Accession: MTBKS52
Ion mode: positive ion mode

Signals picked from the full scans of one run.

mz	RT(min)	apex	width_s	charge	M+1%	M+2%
562.541	16.41	3.0e1	4	1	55	-
406.335	16.41	3.0e1	5	-	-	-
536.529	16.41	2.5e1	4	-	-	-
182.195	16.41	2.5e1	5	-	-	-
171.152	16.41	1.7e1	4	-	-	-
112.517	16.41	1.6e1	4	-	-	-
468.464	16.41	6.1e0	5	-	-	-
548.525	16.41	2.9e1	6	-	-	-
112.514	16.41	1.1e1	5	-	-	-
112.111	16.41	8.1e0	4	-	-	-
628.198	16.41	6.1e0	3	-	-	-
582.598	16.42	3.2e1	4	-	-	-
639.225	16.42	2.7e1	5	-	-	-
140.993	16.42	2.4e1	5	-	-	-
517.422	16.42	7.1e0	3	-	-	-
605.584	16.43	2.2e1	4	-	-	-
641.571	16.43	1.7e1	9	-	-	-
651.658	16.43	1.4e1	5	-	-	-
223.991	16.43	1.2e1	8	-	-	-
557.481	16.43	1.0e1	6	-	-	-
730.746	16.43	9.1e0	5	-	-	-
124.092	16.43	9.1e0	3	-	-	-
647.635	16.44	2.1e1	5	-	-	-
660.635	16.44	2.0e1	8	-	-	-
680.716	16.44	1.6e1	5	-	-	-
182.190	16.45	2.5e1	6	-	-	-
512.515	16.45	2.1e1	5	-	-	-
631.583	16.45	1.4e1	5	-	-	-
744.596	16.45	1.1e1	6	-	-	-
731.696	16.45	9.1e0	5	-	-	-
630.595	16.46	2.3e1	7	-	-	-
406.346	16.46	2.3e1	3	-	-	-
140.997	16.46	1.9e1	8	-	-	-
112.093	16.46	1.4e1	4	-	-	-
523.505	16.46	1.3e1	7	-	-	-
100.014	16.46	8.1e0	5	-	-	-
572.527	16.46	1.7e1	5	-	-	-
520.489	16.46	1.7e1	8	-	-	-
111.522	16.46	1.5e1	6	-	-	-
559.481	16.46	1.1e1	5	-	-	-
500.528	16.46	1.1e1	4	-	-	-
621.608	16.47	2.8e1	3	-	-	-
609.627	16.47	1.6e1	4	-	-	-
112.086	16.47	9.5e0	6	-	-	-
100.511	16.48	2.8e1	6	-	-	-
678.681	16.48	2.3e1	10	-	-	-
619.599	16.48	2.2e1	14	-	-	-
605.581	16.49	2.1e1	5	-	-	-
577.529	16.49	1.7e1	3	-	-	-
531.392	16.49	1.4e1	4	-	-	-
453.784	16.49	1.3e1	5	-	-	-
506.470	16.49	1.0e1	3	-	-	-
652.566	16.49	7.4e0	4	-	-	-
606.590	16.50	3.5e1	7	-	-	-
632.619	16.50	3.1e1	16	-	-	-
549.513	16.50	2.0e1	8	-	-	-
570.590	16.50	1.4e1	9	-	-	-
639.638	16.50	1.1e1	4	-	-	-
744.727	16.50	1.0e1	6	-	-	-
183.195	16.50	5.1e0	4	-	-	-
149.934	16.51	7.8e0	4	-	-	-
646.630	16.52	3.6e1	9	-	-	-
578.563	16.52	3.5e1	7	-	-	-
617.578	16.52	2.3e1	6	-	-	-
170.104	16.52	1.5e1	12	-	-	-
339.345	16.52	1.4e1	5	-	-	-
487.374	16.52	1.3e1	4	-	-	-
498.511	16.52	1.2e1	4	-	-	-
124.093	16.52	1.0e1	5	-	-	-
661.480	16.52	8.3e0	4	-	-	-
638.669	16.53	2.8e1	3	-	-	-
250.186	16.53	1.3e1	5	-	-	-
470.482	16.54	1.0e1	4	-	-	-
721.644	16.54	8.9e0	5	-	-	-
464.411	16.54	8.1e0	4	-	-	-
182.194	16.55	2.5e1	7	-	-	-
413.268	16.55	2.3e1	7	-	-	-
171.151	16.55	1.4e1	3	-	-	-
534.507	16.56	1.7e1	8	-	-	-
102.129	16.57	3.5e1	16	-	-	-
562.529	16.57	3.1e1	13	-	-	-
524.520	16.57	2.4e1	4	-	-	-
141.985	16.57	1.8e1	4	-	-	-
482.407	16.57	1.2e1	5	-	-	-
658.615	16.57	2.7e1	3	-	-	-
522.506	16.57	1.9e1	4	-	-	-
702.546	16.57	9.1e0	5	-	-	-
541.553	16.57	8.1e0	4	-	-	-
578.570	16.58	3.2e1	6	-	-	-
443.340	16.58	1.8e1	4	-	-	-
496.481	16.58	1.4e1	4	-	-	-
136.017	16.58	1.2e1	6	-	-	-
673.612	16.58	1.2e1	4	-	-	-
142.100	16.58	8.1e0	2	-	-	-
215.126	16.59	1.9e1	8	-	-	-
103.958	16.60	2.8e1	23	-	-	-
182.191	16.60	2.6e1	5	-	-	-
633.603	16.60	2.2e1	5	-	-	-
698.655	16.60	1.1e1	4	-	-	-
141.956	16.60	1.0e1	4	-	-	-
634.635	16.61	3.0e1	4	-	-	-
604.585	16.62	3.5e1	7	-	-	-
622.617	16.62	3.4e1	14	-	-	-
217.109	16.62	2.7e1	4	-	-	-
593.599	16.62	2.5e1	4	-	-	-
616.582	16.62	2.5e1	4	-	-	-
644.606	16.62	2.1e1	5	-	-	-
560.524	16.62	1.9e1	7	-	-	-
397.322	16.62	9.1e0	4	-	-	-
139.989	16.63	1.8e1	4	-	-	-
486.521	16.63	7.1e0	5	-	-	-
620.624	16.63	3.3e1	5	-	-	-
636.646	16.63	3.0e1	3	-	-	-
520.492	16.63	1.5e1	4	-	-	-
615.522	16.63	1.5e1	5	-	-	-
589.533	16.64	1.4e1	5	-	-	-
792.711	16.64	8.1e0	6	-	-	-
182.194	16.65	2.6e1	9	-	-	-
539.535	16.65	2.1e1	5	-	-	-
574.542	16.65	2.0e1	5	-	-	-
508.492	16.65	1.6e1	5	-	-	-
576.548	16.66	2.8e1	11	-	-	-
147.936	16.66	1.2e1	3	-	-	-
105.956	16.66	1.0e1	4	-	-	-
629.545	16.66	1.0e1	4	-	-	-
257.138	16.66	7.1e0	2	-	-	-
590.575	16.67	2.5e1	5	-	-	-
619.599	16.67	2.4e1	4	-	-	-
422.350	16.67	1.1e1	4	-	-	-
540.565	16.68	2.0e1	5	-	-	-
522.511	16.68	1.8e1	5	-	-	-
663.670	16.68	1.2e1	5	-	-	-
648.637	16.68	2.8e1	11	-	-	-
565.557	16.68	1.8e1	5	-	-	-
184.990	16.68	1.6e1	7	-	-	-
140.997	16.68	1.5e1	4	-	-	-
613.542	16.68	1.1e1	6	-	-	-
372.320	16.68	1.0e1	3	-	-	-
634.633	16.69	2.8e1	6	-	-	-
524.518	16.69	2.6e1	6	-	-	-
675.648	16.69	2.1e1	3	-	-	-
567.557	16.69	1.8e1	9	-	-	-
582.599	16.70	2.7e1	4	-	-	-
443.350	16.70	1.7e1	5	-	-	-
647.622	16.70	1.5e1	6	-	-	-
696.660	16.70	1.3e1	4	-	-	-
136.024	16.70	9.1e0	5	-	-	-
512.526	16.71	1.2e1	3	-	-	-
509.475	16.71	9.1e0	5	-	-	-
608.606	16.72	3.5e1	8	-	-	-
636.631	16.72	3.0e1	4	-	-	-
551.536	16.72	2.6e1	5	-	-	-
672.630	16.72	2.1e1	4	-	-	-
720.734	16.72	1.0e1	3	-	-	-
112.087	16.72	9.6e0	7	-	-	-
700.709	16.73	8.1e0	4	-	-	-
554.569	16.73	3.2e1	13	-	-	-
652.683	16.73	1.7e1	4	-	-	-
304.982	16.73	6.1e0	5	-	-	-
606.588	16.74	3.3e1	10	-	-	-
592.583	16.74	3.1e1	4	-	-	-
619.583	16.74	2.8e1	4	-	-	-
656.618	16.74	1.6e1	6	-	-	-
704.701	16.74	1.5e1	5	-	-	-
573.523	16.74	1.2e1	4	-	-	-
143.962	16.74	1.1e1	3	-	-	-
157.085	16.74	1.0e1	8	-	-	-
511.490	16.74	8.1e0	4	-	-	-
578.562	16.76	3.5e1	7	-	-	-
610.629	16.76	2.5e1	4	-	-	-
676.665	16.76	2.3e1	4	-	-	-
141.960	16.76	5.1e0	3	-	-	-
273.172	16.77	3.5e1	7	-	-	-
620.602	16.77	3.4e1	4	-	-	-
577.541	16.77	1.3e1	5	-	-	-
436.337	16.77	1.2e1	4	-	-	-
523.497	16.77	1.1e1	7	-	-	-
226.953	16.77	1.1e1	3	-	-	-
503.434	16.77	7.1e0	7	-	-	-
648.646	16.78	2.6e1	3	-	-	-
566.197	16.78	2.3e1	3	-	-	-
628.605	16.78	1.6e1	4	-	-	-
167.039	16.78	7.3e0	5	-	-	-
146.982	16.79	3.1e1	9	-	-	-
644.625	16.79	1.8e1	5	-	-	-
496.482	16.79	1.4e1	5	-	-	-
129.988	16.79	1.2e1	5	-	-	-
665.689	16.79	9.1e0	8	-	-	-
304.995	16.79	4.1e0	5	-	-	-
580.197	16.79	2.5e1	5	-	-	-
635.623	16.79	1.5e1	5	-	-	-
541.543	16.79	1.0e1	4	-	-	-
124.087	16.79	8.8e0	4	-	-	-
596.608	16.80	2.7e1	5	-	-	-
742.727	16.80	8.1e0	7	-	-	-
632.604	16.81	3.0e1	6	-	-	-
576.551	16.81	2.9e1	3	-	-	-
602.555	16.81	2.4e1	6	-	-	-
571.497	16.81	1.5e1	6	-	-	-
438.386	16.81	8.1e0	3	-	-	-
